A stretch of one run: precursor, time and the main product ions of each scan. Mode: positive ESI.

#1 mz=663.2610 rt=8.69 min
133.0843		5
133.9756		4
167.0692		4
217.1044		6
237.1358		4
241.1339		4
311.1539		4
313.0195		4
316.0815		4
329.6810		5
343.1349		100
348.2492		6
359.1060		4
385.1410		5
389.1775		6
404.2705		4
426.1259		4
449.7114		6
473.9092		5
495.2720		5
511.9732		5
579.0888		6
589.3393		5
599.3132		8
608.3872		4
624.3305		6
624.4167		9
646.3279		4

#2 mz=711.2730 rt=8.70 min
141.0637		1
195.0709		1
281.0925		1
281.1060		4
309.1499		1
323.1558		1
367.1301		1
378.2760		1
400.2519		1
413.1340		1
453.1747		4
459.8735		1
461.2830		1
476.1720		1
510.2446		1
539.1940		1
539.2220		2
540.2247		2
573.3013		1
588.8179		1
595.2214		1
625.2596		1
633.7064		1
661.3533		1
671.2256		1
682.3822		1
687.8220		1
711.2816		100

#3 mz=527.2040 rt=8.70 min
124.9911		25
146.0325		28
163.0714		24
182.0647		32
210.0823		24
231.1234		24
239.0057		40
256.2343		53
276.0995		45
337.1082		25
343.1343		100
359.1169		47
359.1325		26
369.2238		28
369.2944		35
404.2871		31
411.1190		28
414.1549		28
436.1584		24
438.7111		35
448.2707		25
465.6928		24
482.2282		31
485.2448		47
487.2097		24
491.3210		27
509.2943		33
516.1708		29

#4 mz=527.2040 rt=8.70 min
99.0482		32
133.0874		25
163.0815		26
181.0575		28
193.1298		26
208.9772		28
215.0355		24
268.0932		30
297.2300		25
299.1380		28
306.9438		24
327.1973		24
339.0405		28
373.2429		25
402.2308		26
416.6872		26
419.0786		41
423.2154		32
437.2230		29
443.1774		53
445.0758		26
445.2321		36
446.3495		28
486.1941		100
504.2494		32
504.7446		25
509.2796		28
509.3059		59

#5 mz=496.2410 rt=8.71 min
149.0993		46
158.0604		100
225.1771		67
231.1259		69
293.0281		39
295.1754		39
301.2070		48
304.1591		44
314.3789		39
318.8770		67
329.1964		38
330.2328		44
343.1883		38
359.0516		44
369.0984		64
373.1726		41
373.7924		39
374.2821		38
374.3357		43
377.6730		72
390.3148		39
396.8033		70
438.7363		64
441.2371		74
455.2293		69
461.7720		38
465.2285		48
478.3264		48

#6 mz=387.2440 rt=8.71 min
137.0614		43
140.1443		49
142.1209		57
151.0766		61
166.0846		51
187.0494		49
191.1595		78
205.1898		57
211.0987		82
215.1335		65
225.0778		43
227.1733		43
239.1419		82
248.1145		39
250.0750		51
261.1502		39
261.1676		78
263.0174		41
301.1917		100
305.2005		41
305.8848		74
305.9012		76
306.8903		61
314.1917		51
345.2029		51
346.1252		55
366.0332		53
379.9913		41

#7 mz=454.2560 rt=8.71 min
70.0691		26
80.0520		23
117.0964		40
121.0258		23
127.1162		33
139.9944		26
145.0964		29
147.0429		31
169.0652		24
221.1446		27
225.1680		24
254.9929		28
260.0910		33
265.9250		23
271.1387		26
281.8781		27
286.0781		23
289.1521		49
294.1134		51
326.2123		30
331.9149		28
334.2079		100
356.1955		29
378.0499		30
396.2208		40
410.3228		38
411.2196		23
413.0518		38

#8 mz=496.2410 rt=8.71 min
142.1315		56
197.1866		56
216.1099		53
272.1934		49
273.1600		56
303.2343		56
329.1159		60
339.1059		49
359.1777		46
368.1790		56
368.2702		46
368.7763		46
370.2186		49
377.1624		53
388.2317		53
393.0693		60
395.0988		49
410.1872		49
415.0957		84
415.2469		63
418.2513		49
424.3020		56
431.2505		51
431.3481		74
437.2627		100
451.3495		51
456.1894		49
478.2529		49

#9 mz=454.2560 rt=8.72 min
97.1092		69
107.9716		34
112.1130		42
120.0812		34
123.0400		34
123.0872		45
174.8784		37
207.1811		92
220.1095		34
222.1169		39
252.1405		89
263.1318		40
284.1658		34
298.0617		66
301.1994		98
310.0690		44
327.1650		37
327.2179		35
344.0394		63
353.1251		45
355.1626		60
361.0455		56
373.0909		35
391.0655		73
410.0822		34
413.1675		37
413.1899		100
444.1062		44

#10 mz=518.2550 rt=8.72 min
99.0467		54
112.1137		28
121.0209		28
195.0696		32
197.1042		28
207.0690		28
232.8005		42
235.1427		30
274.1791		34
286.1075		31
296.1862		27
298.0358		100
335.1850		32
347.1643		30
351.1316		31
368.9329		49
375.2113		28
394.7018		27
407.0974		27
424.3683		32
431.7946		30
437.3310		74
455.1642		54
458.0028		32
465.2727		32
476.2048		35
501.2743		36
508.9973		27

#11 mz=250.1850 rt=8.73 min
95.0861		79
97.0640		34
98.0601		36
107.0880		51
109.0695		48
109.1029		33
111.1239		34
117.9694		31
124.0840		35
133.1017		31
135.1209		100
138.9113		40
166.1270		33
169.0206		49
169.0656		44
169.1411		39
178.0864		31
179.0964		34
206.1095		31
206.1562		40
209.0984		46
213.0022		32
221.1246		42
222.1286		67
223.1348		54
235.0614		33
235.0811		29
237.1213		31

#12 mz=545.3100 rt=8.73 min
91.0037		29
133.0921		19
205.0793		24
263.1038		18
289.0421		24
364.8593		19
365.2087		26
366.2029		20
378.1581		100
379.1898		30
383.1477		36
411.3239		22
418.7588		22
423.1164		32
427.1372		29
434.0997		34
443.0458		20
447.2097		26
463.9188		21
474.2453		22
482.2645		28
482.5488		28
484.0962		19
485.3110		21
499.2895		20
501.2206		20
505.1495		23
515.2768		30

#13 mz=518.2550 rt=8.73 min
168.1031		62
175.0919		34
183.1059		35
195.0967		31
215.1163		47
247.1583		32
249.1840		28
251.1655		39
258.1072		41
267.0977		49
278.2025		32
286.0070		28
324.3339		69
326.0522		55
351.1347		32
353.9640		28
367.7876		36
368.9649		35
386.2802		74
391.1315		31
394.1774		54
405.2160		36
437.0267		32
444.8349		31
445.2096		77
467.2524		42
477.2809		100
497.4336		59

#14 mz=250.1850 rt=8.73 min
67.0591		26
79.0548		28
91.0587		26
95.0559		48
98.0669		60
105.0786		36
107.0874		48
109.0959		27
125.0362		40
131.0602		69
135.1236		57
159.1210		32
165.1334		32
168.1062		41
168.9525		28
180.1422		42
189.1710		28
216.8348		27
216.9861		29
221.1147		71
221.1296		27
222.1345		63
222.2252		26
223.1366		24
235.1423		100
236.0634		43
236.1246		39
236.1432		83

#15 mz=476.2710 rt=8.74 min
105.0642		23
139.0171		50
151.0288		24
259.7995		32
275.1652		24
282.9803		41
301.1497		59
304.1827		22
327.0978		27
343.6917		33
349.0547		27
353.0907		23
353.1449		100
354.0959		51
359.1628		32
377.1219		30
377.1477		22
393.1018		23
394.2722		29
395.1227		45
395.2773		26
402.3054		24
402.7771		44
435.2374		47
435.2701		31
436.1521		51
440.3499		22
459.1541		24

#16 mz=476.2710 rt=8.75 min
85.0115		32
107.0879		35
117.0849		39
121.0607		43
155.0710		46
165.0930		32
175.1158		31
273.1426		29
274.1460		67
276.0267		68
293.1594		29
295.1314		35
313.2397		35
320.0858		31
320.2227		56
335.1885		36
349.1671		51
353.0864		31
353.1388		90
359.1680		46
391.1486		53
394.2718		33
435.2379		70
441.3258		35
442.1622		33
459.2550		42
473.5521		100
474.5443		33

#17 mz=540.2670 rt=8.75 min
101.0586		67
101.0652		100
102.0674		73
112.1141		24
151.0716		19
175.0816		20
221.1301		24
228.1332		21
286.8670		21
289.1501		26
305.1970		21
315.1873		20
317.3161		29
324.1487		21
359.1634		20
360.1193		20
365.2142		20
441.7992		42
450.8771		41
459.0839		19
463.0817		23
492.2302		21
493.4026		73
500.2487		27
500.3113		34
505.3012		21
513.2465		31
523.2867		42

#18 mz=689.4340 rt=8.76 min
146.0221		1
148.0833		3
193.0929		2
217.1495		1
303.2063		1
343.1431		4
351.1443		2
375.1363		3
376.1355		2
441.1193		2
459.2036		1
463.7411		3
475.4679		2
525.5108		2
545.1609		2
565.0531		2
570.7601		1
607.1872		2
622.3094		2
632.3546		4
639.8124		2
643.9500		2
644.3227		2
649.3184		2
655.3267		1
673.4894		3
676.4415		2
689.4442		100

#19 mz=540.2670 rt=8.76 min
101.0572		100
101.0618		84
115.0753		37
123.8500		32
161.0963		32
203.1414		39
215.1448		37
217.1024		43
227.0317		46
280.0808		36
299.0777		34
317.1970		70
342.8008		36
366.1266		34
372.2156		49
377.7641		39
396.2071		37
399.0631		53
416.8018		43
425.2121		40
430.1901		57
441.1397		34
442.2417		34
472.0747		45
481.2770		57
483.2403		43
511.7479		34
523.2930		85

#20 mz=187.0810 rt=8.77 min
89.0424		7
91.0555		23
92.0502		10
96.9967		16
103.0558		11
115.0530		83
115.0597		54
115.0648		19
116.0592		15
117.0699		100
127.0513		7
128.0607		23
129.0447		8
129.0659		65
129.0775		27
130.0794		23
131.0805		16
131.0897		23
144.0889		10
144.0964		31
145.1033		9
156.0930		16
157.0702		69
157.1048		7
171.0739		11
171.0984		8
172.0814		12
172.0914		51

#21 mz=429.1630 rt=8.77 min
86.0645		89
111.0849		69
143.0895		42
217.1642		67
228.1575		33
231.1380		57
246.2187		33
260.1349		35
273.1374		60
273.1619		100
277.1755		70
277.1904		63
279.8522		35
289.0099		43
305.1737		57
306.1849		51
317.1674		33
319.1801		69
326.2176		33
345.1253		78
347.1883		61
368.1637		46
369.1350		53
384.1654		53
389.2110		58
401.1634		76
402.1735		64
411.2885		67

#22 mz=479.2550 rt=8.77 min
135.1227		5
194.1166		6
194.1270		6
197.0678		6
207.0602		7
280.1802		5
284.9575		9
310.1595		8
313.2491		7
322.1953		12
324.0283		5
326.0530		7
342.2364		5
351.0307		5
352.0879		8
353.0144		6
353.1323		7
356.0945		9
357.0875		23
371.2198		100
372.2237		39
378.1072		5
384.1795		10
394.1670		8
398.1089		12
421.2200		7
438.1376		12
471.2209		6

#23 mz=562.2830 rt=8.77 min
127.0328		56
161.9603		76
222.1755		56
230.0956		49
257.0776		100
289.0951		63
295.0717		73
319.2781		63
323.0982		61
327.1545		54
340.1629		49
381.1383		56
423.2290		73
436.2379		56
457.2002		54
460.2018		68
467.2613		80
474.3502		51
480.1166		54
481.1901		61
498.2523		51
515.3420		73
522.1907		54
523.2042		61
526.0262		59
532.3431		71
544.7969		51
553.8702		54

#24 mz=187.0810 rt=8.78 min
88.0288		6
91.0553		14
91.0617		12
101.9634		6
105.0689		5
113.0396		7
115.0540		100
116.0581		11
117.0723		75
118.0689		12
127.0540		11
128.0676		6
129.0683		54
129.0769		36
131.0589		5
131.0834		11
144.0910		9
144.1008		19
145.0636		12
145.0706		7
145.1024		6
157.0686		14
158.0714		5
159.0831		9
159.1141		9
171.0820		10
172.0866		21
172.0961		10

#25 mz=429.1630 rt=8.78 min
139.0753		34
171.1256		69
178.9415		51
189.1205		29
197.1371		30
199.1579		31
211.0959		46
222.9563		34
231.1387		37
239.1255		39
241.1400		36
245.1569		27
245.1675		37
246.1574		49
260.1425		44
268.1427		34
291.1576		31
305.1793		100
306.8576		37
309.2247		29
315.0929		31
322.8684		42
341.1815		35
345.1267		40
345.1414		31
347.1206		99
401.1461		38
401.1654		56

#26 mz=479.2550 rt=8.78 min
173.1345		3
205.0447		3
219.0655		3
240.2575		3
272.2099		8
281.1705		4
307.1134		3
313.0139		3
319.1709		4
352.0803		4
353.0736		4
353.0935		4
354.0739		3
357.0907		7
371.2179		100
372.2190		4
372.2318		6
397.1112		7
397.1250		4
397.1443		3
398.0916		5
398.1103		9
398.1293		4
402.2391		3
417.2209		5
421.2467		6
438.1309		3
462.2411		4

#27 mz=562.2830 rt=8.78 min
105.0654		39
167.0194		65
205.0924		67
228.1424		35
236.1978		41
237.0843		41
294.1529		53
305.2180		65
323.1757		35
348.1391		39
360.1431		35
372.2281		59
378.0357		41
399.0494		53
400.6777		35
401.2501		100
411.1422		35
413.6600		35
431.2170		53
444.1336		39
473.2183		53
480.7933		51
482.0053		43
497.6610		96
502.2307		51
511.2346		53
517.1001		53
545.3159		45

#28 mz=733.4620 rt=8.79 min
311.0474		2
341.1075		2
343.1463		3
364.1767		2
366.1833		2
414.2944		4
458.1493		2
466.3648		2
524.1920		2
557.2639		2
610.9612		2
633.1704		2
646.6716		2
651.2385		2
651.3011		22
652.9510		2
663.0826		2
666.2672		2
684.2244		2
690.8898		2
691.4960		2
692.2396		2
692.3505		3
693.2698		2
702.8572		2
710.3696		3
715.8507		2
733.4717		100

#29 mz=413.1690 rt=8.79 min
125.0479		100
128.0382		37
139.0477		34
139.1091		31
155.1033		42
165.1296		41
191.1086		41
266.9972		39
286.0658		33
289.1492		34
290.7975		34
291.1570		31
293.0298		37
296.1905		36
299.0948		31
300.1508		33
332.1556		34
342.2515		33
351.1402		61
354.0859		42
363.1494		47
370.2014		31
372.2158		33
373.1438		36
373.2199		31
373.2422		61
381.1622		42
396.2151		31

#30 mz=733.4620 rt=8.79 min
159.1387		3
239.1400		3
303.1529		2
339.2742		3
391.1922		3
413.1096		2
441.2779		3
475.1565		2
479.2588		2
484.7772		2
566.2750		2
576.3272		2
579.0295		2
583.0630		2
608.1835		2
608.3411		2
627.2343		2
637.1405		2
645.9926		2
651.2573		2
651.3226		6
674.3256		2
680.4282		2
681.3926		6
693.4686		2
724.8376		3
727.3493		5
733.4729		100

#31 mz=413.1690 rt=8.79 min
99.0642		86
132.0666		43
135.1185		45
164.0619		63
165.1579		59
171.0747		57
179.0665		51
190.0261		55
204.1739		69
208.0579		49
225.1242		45
244.1464		45
267.2293		43
273.1131		47
285.1031		57
295.1269		43
296.3012		61
317.1432		100
331.1705		51
357.1815		51
358.2183		57
368.2524		49
373.1189		43
373.1519		47
373.2207		45
373.2413		51
395.1756		45
395.3075		59

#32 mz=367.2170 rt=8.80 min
92.0574		84
98.9653		58
112.0775		35
117.0774		49
127.0070		35
134.0948		37
143.1563		67
151.0389		35
175.0659		47
179.0695		67
179.1058		35
202.1136		37
202.1291		37
203.1273		42
239.2556		47
266.1747		54
271.1024		49
281.1141		49
284.2169		95
285.1058		67
291.1137		56
299.1637		88
326.1668		42
326.2108		68
327.1469		100
327.1765		49
327.1940		75
337.1471		47

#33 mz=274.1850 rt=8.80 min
70.0645		19
83.0496		20
100.0768		100
106.0705		34
106.0881		18
118.0737		29
126.0662		17
129.0248		28
134.0995		19
145.1076		27
148.9887		21
157.1039		74
175.1064		34
175.1158		99
175.1324		21
197.1352		22
202.0961		20
204.0914		17
217.1095		34
223.1231		44
228.0974		23
229.2011		18
232.0956		23
233.2195		28
245.0391		34
245.1280		19
257.2081		26
259.1310		17

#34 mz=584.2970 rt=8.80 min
87.0450		29
109.1016		38
115.0490		38
121.0689		64
146.0991		59
175.0981		33
265.1454		47
267.1746		36
280.0118		27
301.8546		26
302.0823		26
302.9932		26
323.1917		29
335.2762		29
370.2443		30
379.1126		47
386.1247		29
401.0740		30
429.1105		100
432.2558		26
455.9332		26
462.7490		66
486.1581		27
501.7650		27
503.0244		30
521.2493		40
543.1478		47
567.7703		33

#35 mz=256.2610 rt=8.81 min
81.0713		5
95.0842		10
105.0355		100
106.0732		5
108.9984		9
109.1012		5
111.1187		5
122.1088		7
123.1162		5
131.0918		6
141.0681		12
145.0735		8
156.9883		7
159.0411		6
167.0785		5
168.0910		5
168.1008		19
178.1015		6
181.0541		6
181.1025		6
183.1187		22
189.0789		11
201.0933		10
216.0888		21
222.1384		8
226.1332		7
227.1284		7
238.1768		10

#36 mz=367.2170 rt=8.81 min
91.0565		40
92.0595		31
123.0823		48
125.0266		45
138.0267		100
173.1411		38
176.9537		40
181.8155		33
193.1279		30
195.1478		55
202.1284		73
219.1203		38
239.1717		33
241.1274		43
252.1389		28
253.1144		30
265.0932		45
275.1346		33
284.2090		28
286.1862		47
296.8562		38
327.1489		55
327.1631		58
329.2090		28
345.0546		33
350.1402		48
350.2821		34
350.3246		39

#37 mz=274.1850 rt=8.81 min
77.0352		28
79.0549		25
100.0792		25
105.0717		26
112.9937		30
119.0811		30
119.0878		26
126.0945		26
129.0428		41
133.9650		88
146.0956		48
157.1064		54
171.0806		26
172.0838		26
172.1142		29
175.1095		46
175.1150		100
196.1173		26
206.1353		30
216.1075		34
217.1273		28
217.1488		38
219.1256		46
229.1965		26
235.0677		30
260.0557		30
261.0626		33
261.0821		26

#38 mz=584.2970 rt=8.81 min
133.0835		9
207.1067		12
265.1065		10
284.2270		11
307.1645		12
343.1354		11
348.1339		44
350.1526		14
355.2267		13
356.2284		13
381.2256		14
386.2229		14
403.2905		10
427.1995		19
431.1878		19
434.1306		14
437.2212		10
458.1410		21
460.7196		13
487.7608		10
497.2400		10
501.2375		10
503.2516		11
511.3232		12
522.2792		13
545.9746		14
567.2801		13
584.2991		100

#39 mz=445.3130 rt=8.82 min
136.0811		41
163.0052		61
163.0877		40
185.1308		39
208.1751		36
219.8881		33
233.1554		39
238.1327		31
243.2098		30
267.2076		31
294.9416		51
317.1560		37
319.2435		41
321.0521		30
321.1351		30
322.1339		58
324.1349		70
341.0219		34
344.1256		31
347.2597		33
357.2413		40
363.0497		41
364.1552		80
371.1859		70
389.1574		36
402.1765		100
404.2233		34
405.1911		37

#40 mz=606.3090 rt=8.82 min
121.1035		9
146.8251		12
165.0347		9
167.1228		20
169.0492		13
216.1404		19
258.1185		16
269.2137		13
323.1609		8
335.1120		11
382.8538		9
387.1082		9
401.0970		9
436.1168		8
437.2135		9
489.2056		9
501.3281		15
522.9385		9
530.3195		9
546.1700		15
547.2756		9
559.5649		9
562.3369		10
571.3722		10
577.3077		20
589.4414		21
591.2691		12
606.3136		100

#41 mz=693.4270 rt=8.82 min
107.9658		39
223.1503		41
283.2014		100
306.1479		39
323.1385		43
325.1835		45
331.1152		49
375.0799		39
377.2711		43
395.1285		65
401.0722		41
505.3902		51
514.1180		47
527.2227		39
564.2111		63
565.9224		59
567.6126		41
600.1112		51
614.4746		45
621.4089		98
627.2421		39
630.9418		88
645.4284		45
648.3272		39
653.3549		51
657.3080		59
670.5964		49
676.3466		76

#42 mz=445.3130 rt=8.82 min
113.0603		21
127.0928		48
176.0880		24
188.1114		22
197.0673		52
213.0014		24
233.1499		22
243.0694		29
246.1253		77
256.0551		23
258.1691		25
293.1801		22
322.1500		100
323.1424		42
329.2024		33
332.2133		22
337.1124		81
339.6688		25
354.1689		51
364.1411		31
364.1553		41
364.1716		23
364.2776		24
382.1836		59
387.1825		26
387.2791		46
400.2710		24
427.0904		46

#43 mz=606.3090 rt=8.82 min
127.0787		18
138.1373		11
210.1017		7
230.1073		8
243.1690		8
282.1057		8
302.1516		7
320.6588		6
327.1535		7
364.1463		7
410.1918		9
415.2697		8
438.0865		7
445.1759		9
496.2563		7
502.0884		8
503.0101		7
503.9676		7
507.0171		8
507.0414		11
507.2614		7
521.2693		9
523.2286		7
529.1230		12
560.1285		7
575.3321		29
598.8154		9
606.3157		100

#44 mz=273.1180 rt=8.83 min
81.0749		4
93.0712		7
117.0704		4
133.0665		12
133.1051		3
141.0727		5
143.0861		18
156.0906		4
156.0972		5
157.1057		5
165.0714		4
167.0835		4
169.0940		8
169.1065		15
170.1047		3
171.0769		5
171.0886		5
171.1203		5
180.0923		17
180.1052		3
185.1336		9
185.1455		4
186.1422		4
195.1167		100
196.1203		19
197.1353		10
213.1275		22
214.1271		4

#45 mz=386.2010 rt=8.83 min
85.0664		14
135.0462		20
150.0782		16
164.0405		16
178.1687		19
183.1159		13
205.1187		12
208.1651		13
213.0839		19
229.0095		17
229.1392		16
233.0605		14
242.9881		42
266.1572		38
282.1430		18
289.1523		24
304.1109		14
304.1834		20
305.1284		16
313.1883		13
314.1395		23
328.0872		12
342.2447		100
345.1418		35
345.2108		23
351.3053		40
354.1363		16
368.2483		13

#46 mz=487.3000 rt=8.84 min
112.1087		49
124.9938		62
125.0744		56
153.1179		62
185.1255		77
207.0435		69
226.8906		54
236.1055		51
243.1391		56
244.1656		56
253.1257		54
263.1704		56
294.2090		54
323.1844		77
342.9684		51
383.1560		51
387.1967		51
397.1613		85
399.2252		54
410.3053		92
414.9930		64
419.1198		97
431.2597		67
444.2092		100
446.2166		76
449.2765		59
469.2884		62
479.1350		95

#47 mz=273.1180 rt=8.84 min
97.0670		4
103.0632		5
133.0686		28
133.0963		5
141.0714		5
143.0824		12
147.1105		6
157.1001		8
159.1175		4
165.0708		10
166.0700		5
169.1033		11
170.1078		7
171.0789		11
171.0901		16
180.0933		18
180.1019		6
181.0999		5
181.1145		5
185.1312		20
195.1177		100
196.1178		6
196.1286		5
213.1239		12
213.1358		4
214.1415		4
223.1084		4
258.1063		7

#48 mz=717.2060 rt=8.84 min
89.0573		1
149.0215		1
189.0507		1
207.0665		2
265.1101		9
265.1318		2
266.1174		1
291.1184		2
312.1699		1
316.1922		2
355.0099		1
391.2041		1
394.0170		1
411.2588		1
439.9443		1
471.1600		3
481.2363		2
493.1490		1
517.2330		1
526.2715		1
540.8347		1
560.0066		1
571.9534		1
615.3561		1
622.0796		1
636.2256		1
637.3414		1
717.2090		100

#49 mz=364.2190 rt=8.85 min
89.0593		3
109.0950		3
109.1074		3
114.0176		16
114.0296		3
151.1489		3
152.1092		10
167.1466		3
178.0878		10
196.0966		100
197.0986		6
234.1851		10
262.1786		4
264.1570		3
308.1887		2
346.2271		3

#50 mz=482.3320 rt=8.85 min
57.0348		69
101.0652		74
101.0987		39
113.0605		52
157.1213		74
182.1538		80
209.0540		37
217.1051		37
225.0245		87
225.1798		37
237.1113		37
249.9789		87
251.1872		43
314.1842		37
321.1754		44
359.0804		41
360.0771		39
363.2546		39
375.1610		39
383.2502		54
396.0341		59
396.3404		100
404.3048		39
429.3009		93
430.2596		37
441.1994		37
447.3089		37
450.2056		57

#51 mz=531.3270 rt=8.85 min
84.0776		25
188.9924		78
259.1320		27
276.0898		27
277.1723		25
291.1543		100
295.0125		52
305.1792		29
319.1625		38
323.1931		63
351.1793		59
352.1866		25
364.1683		33
365.1927		25
365.2071		26
379.1489		25
381.1823		26
390.1947		25
416.2812		30
418.1396		38
429.0500		37
430.3184		45
451.0366		27
473.3053		29
489.2993		84
490.2882		38
491.1202		74
503.7056		34

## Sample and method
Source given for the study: cover crops
Preparation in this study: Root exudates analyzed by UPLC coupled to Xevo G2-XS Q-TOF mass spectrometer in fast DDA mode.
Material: root exudate
Project: CoverCrop RootExudates LCMS/MS DDA
